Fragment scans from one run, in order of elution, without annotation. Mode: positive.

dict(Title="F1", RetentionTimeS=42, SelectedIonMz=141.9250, peaks=[(100.9565, 77), (102.0118, 100), (102.9957, 33), (104.0073, 61), (104.9902, 8), (110.0131, 4), (110.9722, 4), (113.9642, 6), (122.0168, 3), (124.0251, 5)])

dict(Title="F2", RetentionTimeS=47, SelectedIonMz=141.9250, peaks=[(100.9565, 60), (102.0118, 100), (102.9521, 8), (104.0073, 79), (104.9944, 4), (110.0045, 3), (110.9765, 2), (113.9642, 5), (115.0545, 2), (125.9693, 2)])

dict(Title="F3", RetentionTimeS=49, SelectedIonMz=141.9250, peaks=[(100.9565, 43), (102.0118, 100), (102.9521, 6), (104.0073, 81), (105.0070, 2), (111.9875, 1), (113.9620, 6), (122.0213, 2), (126.9609, 1), (139.9880, 2)])

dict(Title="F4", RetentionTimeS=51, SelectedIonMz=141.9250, peaks=[(100.9545, 39), (102.0118, 100), (102.9542, 6), (104.0073, 71), (104.9902, 2), (110.0045, 1), (113.9642, 3), (120.0205, 3), (122.0168, 3), (126.9540, 1)])

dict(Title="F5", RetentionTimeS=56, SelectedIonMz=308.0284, peaks=[(139.0383, 9), (162.0246, 12), (164.0230, 8), (171.0294, 26), (176.0233, 26), (180.0360, 8), (185.0279, 74), (194.0349, 100), (203.0371, 62), (212.0439, 28)])

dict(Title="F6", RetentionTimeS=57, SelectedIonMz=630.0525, peaks=[(394.0557, 38), (395.0595, 4), (438.0502, 100), (439.0528, 21), (440.0522, 3), (441.0528, 1)])

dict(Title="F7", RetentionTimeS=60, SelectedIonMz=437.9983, peaks=[(306.0056, 100), (307.0086, 11), (348.0509, 74), (349.0593, 12), (364.0088, 67), (365.0126, 10), (392.0439, 41), (393.0491, 9), (394.0598, 64), (395.0595, 9)])

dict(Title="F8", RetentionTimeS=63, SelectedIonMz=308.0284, peaks=[(162.0246, 13), (171.0321, 34), (176.0206, 29), (185.0279, 80), (194.0349, 100), (199.9761, 15), (203.0401, 70), (212.0439, 34), (245.9819, 25), (263.0302, 14)])

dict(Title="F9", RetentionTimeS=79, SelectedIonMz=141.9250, peaks=[(100.9545, 24), (102.0118, 100), (103.0144, 4), (104.0073, 77), (104.9944, 1), (111.0067, 1), (113.9642, 2), (122.0168, 2), (128.0444, 1)])

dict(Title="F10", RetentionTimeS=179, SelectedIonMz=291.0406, peaks=[(123.0450, 40), (124.0456, 4), (139.0383, 100), (140.0437, 6), (147.0438, 12), (165.0544, 16), (169.0499, 2), (207.0654, 7), (249.0785, 2), (273.0787, 2)])

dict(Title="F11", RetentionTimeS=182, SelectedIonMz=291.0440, peaks=[(123.0450, 39), (124.0478, 4), (139.0383, 100), (140.0437, 6), (147.0438, 13), (151.0376, 2), (163.0393, 2), (165.0544, 16), (169.0525, 2), (207.0654, 7)])

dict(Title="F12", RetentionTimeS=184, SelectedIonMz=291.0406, peaks=[(123.0427, 39), (124.0501, 4), (139.0383, 100), (140.0437, 7), (147.0438, 11), (151.0376, 2), (163.0419, 2), (165.0544, 17), (169.0499, 2), (207.0654, 7)])

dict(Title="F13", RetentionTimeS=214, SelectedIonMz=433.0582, peaks=[(271.0607, 100), (272.0654, 11), (273.0685, 1)])

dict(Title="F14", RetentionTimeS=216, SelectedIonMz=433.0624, peaks=[(271.0607, 100), (272.0654, 11), (273.0652, 1)])

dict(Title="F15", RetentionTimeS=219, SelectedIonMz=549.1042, peaks=[(271.0640, 100), (272.0654, 11), (273.0652, 1), (403.0988, 2)])

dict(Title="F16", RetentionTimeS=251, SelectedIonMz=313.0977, peaks=[(203.1421, 30), (253.1212, 31), (274.9854, 34), (298.1826, 100)])

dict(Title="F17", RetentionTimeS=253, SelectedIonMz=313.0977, peaks=[(313.1438, 100)])

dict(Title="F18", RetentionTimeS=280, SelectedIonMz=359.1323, peaks=[(277.0282, 7), (285.1644, 5), (299.1620, 36), (300.1643, 5), (317.1718, 11), (319.1204, 100), (320.1263, 20), (327.1488, 6), (337.1300, 6), (354.2271, 5)])

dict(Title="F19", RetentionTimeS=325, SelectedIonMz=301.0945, peaks=[(172.8617, 42), (174.8797, 36), (217.9717, 44), (218.9333, 59), (219.9030, 49), (220.0335, 45), (245.0747, 63), (261.0530, 100), (262.8643, 54), (282.0532, 40)])

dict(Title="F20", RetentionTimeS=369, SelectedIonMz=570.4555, peaks=[(262.2543, 3), (263.2393, 3), (272.2578, 3), (280.2658, 6), (314.2672, 3), (534.4923, 11), (535.4861, 3), (552.4971, 100), (553.5074, 28), (554.5043, 4)])

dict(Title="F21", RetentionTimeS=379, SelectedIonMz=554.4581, peaks=[(247.2414, 1), (272.2510, 2), (282.2800, 3), (300.2884, 1), (518.4848, 2), (536.5045, 100), (537.5001, 32), (538.5061, 5)])

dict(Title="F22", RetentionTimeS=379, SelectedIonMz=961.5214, peaks=[(469.1530, 60), (959.5590, 100)])

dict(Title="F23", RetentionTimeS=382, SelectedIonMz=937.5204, peaks=[(937.5807, 100)])

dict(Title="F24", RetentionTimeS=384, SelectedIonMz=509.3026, peaks=[(509.3571, 100)])

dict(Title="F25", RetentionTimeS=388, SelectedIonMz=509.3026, peaks=[(359.1497, 51), (359.6539, 67), (360.1546, 82), (360.6518, 52), (443.3373, 32), (469.3214, 100), (470.3148, 43), (487.7735, 63), (488.2570, 52), (488.7680, 62)])

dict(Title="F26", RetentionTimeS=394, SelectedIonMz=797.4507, peaks=[(797.5164, 100)])

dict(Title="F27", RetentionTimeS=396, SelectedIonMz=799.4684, peaks=[(640.5839, 100), (797.5222, 78)])

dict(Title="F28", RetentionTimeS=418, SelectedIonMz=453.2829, peaks=[(187.0371, 100), (188.0401, 7)])

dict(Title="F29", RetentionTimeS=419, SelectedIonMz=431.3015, peaks=[(151.0753, 3), (165.0912, 5), (167.0713, 100), (168.0750, 7), (193.0870, 6), (207.1037, 13), (221.1183, 7), (235.1334, 4), (403.3576, 4), (413.3418, 11)])

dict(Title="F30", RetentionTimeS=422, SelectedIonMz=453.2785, peaks=[(187.0371, 100), (188.0373, 6), (413.3792, 7)])

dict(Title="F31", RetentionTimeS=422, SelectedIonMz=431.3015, peaks=[(165.0912, 12), (166.0942, 4), (167.0713, 100), (168.0724, 8), (193.0842, 7), (207.1007, 14), (221.1152, 8), (235.1366, 5), (403.3576, 6), (413.3418, 12)])

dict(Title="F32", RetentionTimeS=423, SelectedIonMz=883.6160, peaks=[(453.3354, 100), (454.3379, 22)])

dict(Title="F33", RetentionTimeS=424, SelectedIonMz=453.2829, peaks=[(187.0371, 100), (188.0401, 6), (413.3792, 6)])

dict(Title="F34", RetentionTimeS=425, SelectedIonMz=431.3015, peaks=[(165.0938, 10), (167.0713, 100), (168.0724, 6), (177.0944, 4), (193.0870, 7), (207.1007, 15), (221.1183, 9), (235.1303, 6), (403.3617, 6), (413.3418, 12)])

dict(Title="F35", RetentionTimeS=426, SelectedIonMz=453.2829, peaks=[(187.0371, 100), (188.0457, 7), (413.3751, 6), (414.3740, 2), (435.4592, 3)])

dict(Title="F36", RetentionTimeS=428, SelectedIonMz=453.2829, peaks=[(187.0371, 100), (188.0373, 9), (188.2366, 3), (239.2390, 3), (319.1753, 2), (372.0153, 2), (413.3792, 8), (414.3740, 4), (435.4592, 8), (436.4588, 4)])

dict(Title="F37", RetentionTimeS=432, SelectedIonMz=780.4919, peaks=[(184.0746, 100)])

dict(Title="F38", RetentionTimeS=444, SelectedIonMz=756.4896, peaks=[(184.0718, 100)])

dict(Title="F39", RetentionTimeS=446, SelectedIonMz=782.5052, peaks=[(184.0746, 100), (780.5516, 19)])

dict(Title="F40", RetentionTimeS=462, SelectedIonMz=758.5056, peaks=[(184.0718, 100)])

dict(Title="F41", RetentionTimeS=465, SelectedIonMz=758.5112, peaks=[(184.0718, 100), (756.5378, 7)])

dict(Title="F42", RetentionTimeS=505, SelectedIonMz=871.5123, peaks=[(870.5641, 1), (871.5786, 100)])

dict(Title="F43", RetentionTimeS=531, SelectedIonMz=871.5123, peaks=[(871.5786, 100)])

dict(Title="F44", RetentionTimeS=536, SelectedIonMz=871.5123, peaks=[(871.5786, 100), (871.6873, 1)])

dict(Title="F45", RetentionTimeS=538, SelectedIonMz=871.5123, peaks=[(871.5725, 100), (871.6752, 1)])

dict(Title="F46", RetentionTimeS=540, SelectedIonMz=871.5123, peaks=[(871.5725, 100), (871.7658, 1)])

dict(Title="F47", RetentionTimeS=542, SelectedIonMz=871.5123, peaks=[(593.2821, 100)])

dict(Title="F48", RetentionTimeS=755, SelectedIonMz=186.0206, peaks=[(102.9521, 5), (106.0642, 100), (106.9045, 71), (107.0674, 6), (147.9308, 41), (150.0360, 7), (168.0485, 43), (169.0499, 4), (170.0435, 4)])

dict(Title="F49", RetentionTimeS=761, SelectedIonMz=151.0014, peaks=[(110.0088, 100), (111.0089, 16), (112.0070, 15), (112.9769, 5), (115.9626, 5), (117.9584, 2), (124.9633, 1), (128.0166, 2), (138.9804, 1)])

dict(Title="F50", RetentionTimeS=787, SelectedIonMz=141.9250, peaks=[(100.9545, 17), (102.0118, 100), (102.9521, 2), (104.0073, 66), (122.0191, 1)])

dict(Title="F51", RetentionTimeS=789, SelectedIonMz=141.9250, peaks=[(100.9545, 15), (102.0118, 100), (102.9542, 2), (104.0073, 65)])

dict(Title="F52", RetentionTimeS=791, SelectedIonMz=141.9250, peaks=[(100.9545, 18), (102.0118, 100), (102.9542, 2), (104.0073, 67), (122.0191, 1)])

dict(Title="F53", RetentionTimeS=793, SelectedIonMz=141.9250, peaks=[(100.9545, 15), (102.0118, 100), (102.9542, 3), (104.0073, 62)])

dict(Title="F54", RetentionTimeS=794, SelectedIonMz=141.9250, peaks=[(100.9545, 17), (102.0118, 100), (102.9542, 3), (104.0073, 64)])

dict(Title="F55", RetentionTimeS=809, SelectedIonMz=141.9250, peaks=[(100.9565, 16), (102.0118, 100), (103.0165, 2), (104.0073, 50), (122.0168, 1)])

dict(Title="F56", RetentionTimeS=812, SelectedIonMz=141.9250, peaks=[(100.9545, 17), (102.0118, 100), (102.9542, 3), (104.0073, 58), (113.9642, 1)])

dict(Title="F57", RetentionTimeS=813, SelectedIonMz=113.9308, peaks=[(102.9562, 29), (103.9426, 100), (105.9483, 54), (106.9531, 34), (107.9456, 80), (109.9465, 46)])

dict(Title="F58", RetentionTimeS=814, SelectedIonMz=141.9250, peaks=[(100.9565, 20), (102.0118, 100), (102.9542, 3), (104.0073, 53), (122.0191, 2)])

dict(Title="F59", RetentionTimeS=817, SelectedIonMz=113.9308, peaks=[(100.0172, 30), (100.9627, 34), (101.9457, 21), (102.9542, 42), (103.9447, 28), (105.9526, 100), (107.9392, 47), (109.9423, 17)])

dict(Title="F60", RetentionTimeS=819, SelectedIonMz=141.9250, peaks=[(100.9545, 20), (102.0118, 100), (102.9542, 3), (104.0073, 52), (113.9620, 1), (122.0191, 1), (126.9540, 1)])

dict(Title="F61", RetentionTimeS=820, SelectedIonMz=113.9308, peaks=[(102.0118, 75), (102.9521, 100), (103.9426, 70), (105.9462, 80), (110.9787, 70), (111.9658, 65)])

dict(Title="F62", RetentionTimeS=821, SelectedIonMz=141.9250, peaks=[(100.9545, 25), (102.0118, 100), (102.9521, 3), (104.0073, 56), (113.9620, 2), (122.0168, 1)])

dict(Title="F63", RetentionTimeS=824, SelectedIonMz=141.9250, peaks=[(100.9545, 25), (102.0118, 100), (102.9542, 4), (104.0073, 58), (113.9620, 2)])

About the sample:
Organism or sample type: Tasmannia piperita
Instrument: Xevo G2 XS Tof
Preparation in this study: Plant extract analysed by UPLC-QTOF (Xevo G2 XS) in data-dependent acquisition mode.
Material: plant extract
Dataset: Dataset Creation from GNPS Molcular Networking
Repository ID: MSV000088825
